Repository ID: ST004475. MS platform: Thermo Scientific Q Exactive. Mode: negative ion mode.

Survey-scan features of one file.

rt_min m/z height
6.49 262.025 3.1e4
6.50 290.023 4.8e4
6.51 221.800 3.5e5
6.51 224.803 2.9e5
6.51 225.796 1.9e5
6.51 123.858 1.3e5
6.51 124.007 9.3e4
6.51 227.794 4.4e4
6.51 246.005 3.7e4
6.51 140.999 3.6e4
6.52 189.013 2.7e5
6.52 152.986 7.3e4
6.53 201.113 7.2e4
6.53 141.894 5.4e4
6.53 228.799 3.7e4
6.54 246.981 1.7e5
6.54 226.802 1.2e5
6.54 137.905 6.6e4
6.54 181.014 6.0e4
6.54 104.070 4.8e4
6.54 183.898 4.7e4
6.54 154.942 3.2e4
6.54 208.020 3.2e4
6.55 238.877 1.3e5
6.55 231.060 8.5e4
6.55 128.940 5.4e4
6.55 249.841 5.2e4
6.56 245.845 1.5e5
6.56 236.879 1.4e5
6.56 247.843 1.4e5
6.56 145.071 1.1e5
6.56 188.018 3.8e4
6.57 104.069 5.0e4
6.57 331.176 3.2e4
6.58 166.996 7.5e4
6.58 248.999 4.0e4
6.59 227.937 1.9e5
6.59 144.030 5.4e4
6.59 100.040 5.0e4
6.60 202.072 4.8e4
6.60 144.028 4.1e4
6.61 96.046 1.3e5
6.61 184.025 9.2e4
6.62 140.036 2.1e5
6.62 134.895 3.6e4
6.62 248.973 3.5e4
6.62 229.992 3.4e4
6.63 132.965 1.4e5
6.64 157.051 9.3e4
6.65 187.098 2.1e5
6.65 83.049 5.2e4
6.65 288.120 4.9e4
6.67 182.922 4.3e4
6.67 166.023 3.2e4
6.68 228.049 7.5e4
6.68 332.034 3.3e4
6.70 86.025 6.4e4
6.71 168.028 2.1e5
6.71 99.028 5.8e4
6.71 187.109 3.8e4
6.72 348.087 7.8e4
6.72 231.023 6.4e4
6.72 254.034 3.5e4
6.73 74.024 2.9e5
6.73 123.946 1.3e5
6.73 125.945 9.8e4
6.73 189.077 5.7e4
6.74 118.014 9.7e4
6.75 134.866 3.0e5
6.75 175.092 4.0e4
6.75 187.109 4.0e4
6.76 216.830 8.8e4
6.76 141.000 3.2e4
6.77 205.072 1.4e5
6.77 156.998 7.2e4
6.77 236.988 4.3e4
6.77 263.114 3.5e4
6.77 171.006 3.1e4
6.78 212.835 3.4e5
6.78 214.833 3.2e5
6.78 398.120 8.0e4
6.78 219.087 7.9e4
6.78 237.084 5.3e4
6.79 328.058 3.0e5
6.79 167.852 7.6e4
6.79 272.089 6.5e4
6.79 187.108 5.5e4
6.80 247.119 3.1e4
6.81 169.850 1.2e5
6.81 152.919 6.8e4
6.81 83.001 4.8e4
6.81 304.061 4.2e4
6.82 173.082 9.7e4
6.82 187.061 9.7e4
6.84 150.921 1.7e5
6.84 148.991 3.8e4
6.85 256.092 6.5e4
6.86 105.017 3.3e5
6.86 123.858 1.3e5
6.86 125.855 1.0e5
6.86 101.061 9.8e4
6.86 83.001 5.6e4
6.86 171.848 3.7e4
6.89 217.072 5.2e4
6.92 141.070 3.5e5
6.92 273.053 1.8e5
6.92 207.081 1.2e5
6.92 88.988 5.7e4
6.92 355.056 5.5e4
6.93 141.071 3.1e5
6.95 105.961 4.4e4
6.95 122.976 4.0e4
6.95 182.922 3.8e4
6.97 119.976 9.3e4
6.98 140.963 3.7e5
6.98 152.002 1.0e5
7.01 141.070 3.7e5
7.04 131.035 3.6e5
7.05 296.052 1.1e5
7.06 347.103 3.6e5
7.06 320.092 2.3e5
7.06 170.046 5.8e4
7.06 83.049 4.5e4
7.06 369.085 3.8e4
7.08 179.038 1.6e5
7.08 144.067 1.4e5
7.08 87.045 1.0e5
7.08 404.105 6.4e4
7.10 161.046 3.6e5
7.11 483.133 4.4e4
7.12 140.963 3.6e5
7.12 341.109 2.3e5
7.12 182.921 3.1e4
7.14 122.025 1.1e5
7.15 182.922 3.8e4
7.17 166.015 2.5e5
7.17 240.081 6.0e4
7.17 242.052 5.2e4
7.18 164.042 3.2e4
7.19 141.071 3.5e5
7.19 193.035 2.7e5
7.19 134.866 2.4e5
7.19 99.009 1.5e5
7.20 123.947 9.6e4
7.21 125.855 6.5e4
7.22 129.019 3.0e5
7.22 83.001 5.1e4
7.23 212.093 1.2e5
7.23 141.034 4.0e4
7.25 143.035 4.8e4
7.26 784.150 3.2e4
7.33 141.071 3.2e5
7.33 227.794 3.2e4
7.34 181.135 4.5e4
7.35 206.058 4.8e4
7.37 140.963 3.1e5
7.38 413.124 4.8e4
7.39 332.034 5.4e4
7.40 141.071 3.3e5
7.40 215.838 2.7e5
7.40 123.946 9.7e4
7.40 125.945 7.5e4
7.42 94.030 6.9e4
7.43 266.005 3.1e4
7.44 290.024 5.6e4
7.46 250.031 2.5e5
7.46 186.104 1.7e5
7.46 146.102 1.5e5
7.46 288.120 1.1e5
7.46 337.063 9.7e4
7.46 359.045 7.9e4
7.46 182.010 6.2e4
7.47 315.081 1.3e5
7.47 244.014 3.4e4
7.48 141.071 2.8e5
7.48 228.049 2.0e5
7.48 231.023 1.9e5
7.49 123.858 9.8e4
7.49 519.075 5.5e4
7.49 100.040 3.9e4
7.50 497.094 5.9e4
7.50 305.904 5.6e4
7.50 147.043 5.6e4
7.51 475.112 3.7e4
7.52 133.063 2.3e5
7.52 132.965 1.8e5
7.52 144.030 4.1e4
7.53 306.248 6.5e4
7.55 125.945 6.6e4
7.55 97.994 4.5e4
7.57 305.907 8.2e4
7.57 125.855 5.5e4
7.57 141.056 4.6e4
7.57 657.124 4.1e4
7.57 304.115 3.9e4
7.57 132.992 3.1e4
7.58 173.057 4.6e4
7.59 122.033 2.0e5
7.59 304.061 9.6e4
7.59 403.556 7.3e4
